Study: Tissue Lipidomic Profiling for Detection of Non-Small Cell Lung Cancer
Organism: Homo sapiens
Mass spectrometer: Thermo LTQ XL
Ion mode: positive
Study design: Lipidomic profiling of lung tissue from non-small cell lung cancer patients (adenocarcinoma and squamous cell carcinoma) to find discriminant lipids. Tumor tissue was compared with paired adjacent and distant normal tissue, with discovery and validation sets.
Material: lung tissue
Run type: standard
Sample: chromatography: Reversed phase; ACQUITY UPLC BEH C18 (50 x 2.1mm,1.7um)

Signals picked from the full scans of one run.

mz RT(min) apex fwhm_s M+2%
395.133 15.75 1.5e5 13 -
931.795 15.77 3.8e5 6 -
121.118 15.77 3.1e5 29 -
195.159 15.77 1.9e5 24 -
137.071 15.77 1.6e5 11 -
752.639 15.77 1.5e5 6 -
784.752 15.79 2.8e5 7 -
914.803 15.79 2.5e5 9 -
762.769 15.79 2.3e5 7 -
221.042 15.79 2.1e5 12 -
796.630 15.79 2.0e5 10 -
537.488 15.81 1.5e5 7 -
104.107 15.81 1.5e5 6 -
940.816 15.83 3.1e5 9 -
205.076 15.83 2.2e5 17 -
374.303 15.83 1.8e5 9 -
501.080 15.83 1.3e5 8 -
205.058 15.85 2.1e5 97 -
407.312 15.85 2.0e5 26 -
365.297 15.85 1.5e5 23 -
121.159 15.87 2.4e5 90 -
399.236 15.87 2.0e5 20 -
215.125 15.87 1.8e5 16 -
256.227 15.87 1.5e5 7 -
205.078 15.88 2.5e5 19 -
120.110 15.88 2.0e5 19 -
259.081 15.88 1.9e5 12 -
1028.555 15.88 1.9e5 9 -
707.490 15.88 1.5e5 8 -
912.834 15.90 1.8e5 5 -
305.269 15.92 2.3e5 108 -
184.064 15.92 1.8e5 10 -
307.102 15.92 1.8e5 23 -
172.152 15.94 2.2e5 131 -
289.274 15.94 2.2e5 127 -
177.127 15.94 1.9e5 70 -
579.535 15.96 2.6e5 10 -
1008.871 15.96 2.2e5 5 -
323.055 15.96 1.8e5 10 -
355.368 15.96 1.7e5 23 -
100.862 15.96 1.6e5 5 -
460.294 15.96 1.3e5 9 -
917.829 15.98 3.1e5 10 -
206.190 15.98 2.8e5 7 -
246.243 15.98 2.6e5 84 -
628.376 15.98 2.5e5 53 -
177.102 15.98 2.2e5 27 -
338.320 15.98 2.2e5 157 -
123.080 15.98 1.9e5 45 -
659.409 15.98 1.9e5 28 -
158.096 15.98 1.6e5 17 -
449.118 16.00 2.1e5 30 -
136.087 16.00 1.7e5 9 -
752.639 16.00 1.7e5 13 -
119.086 16.00 1.5e5 33 -
371.316 16.02 2.0e5 33 -
167.107 16.02 1.9e5 9 -
459.628 16.02 1.3e5 10 -
933.788 16.04 2.2e5 8 -
368.125 16.04 1.7e5 12 -
183.086 16.04 1.6e5 14 -
959.824 16.06 3.2e5 6 -
251.143 16.06 1.7e5 22 -
416.393 16.06 1.6e5 13 -
255.155 16.08 1.7e5 10 -
451.303 16.08 1.4e5 6 -
765.577 16.10 2.8e5 7 -
620.559 16.10 2.1e5 49 -
471.416 16.10 1.7e5 29 -
429.389 16.10 1.6e5 9 -
271.319 16.10 1.5e5 23 -
885.730 16.12 3.1e5 12 -
942.835 16.12 2.4e5 6 -
680.425 16.12 2.0e5 13 -
210.110 16.12 1.8e5 9 -
298.244 16.12 1.8e5 27 -
311.164 16.12 1.7e5 62 -
695.499 16.12 1.6e5 8 -
270.243 16.12 1.5e5 13 -
146.081 16.12 1.4e5 10 -
685.204 16.14 2.3e5 22 -
790.672 16.14 2.1e5 21 -
445.427 16.14 1.7e5 13 -
300.202 16.14 1.5e5 23 -
136.076 16.16 1.7e5 15 -
879.740 16.16 1.5e5 9 -
158.096 16.16 1.4e5 9 -
205.079 16.18 2.4e5 7 -
407.312 16.18 2.3e5 12 -
259.081 16.18 1.9e5 19 -
205.058 16.20 2.7e5 10 -
221.042 16.20 2.6e5 13 -
192.138 16.20 1.9e5 24 -
624.237 16.20 1.6e5 7 -
115.076 16.20 1.3e5 8 -
374.303 16.21 2.8e5 12 -
935.804 16.21 2.5e5 9 -
702.412 16.21 1.8e5 15 -
197.037 16.21 1.7e5 17 -
227.200 16.21 1.5e5 12 -
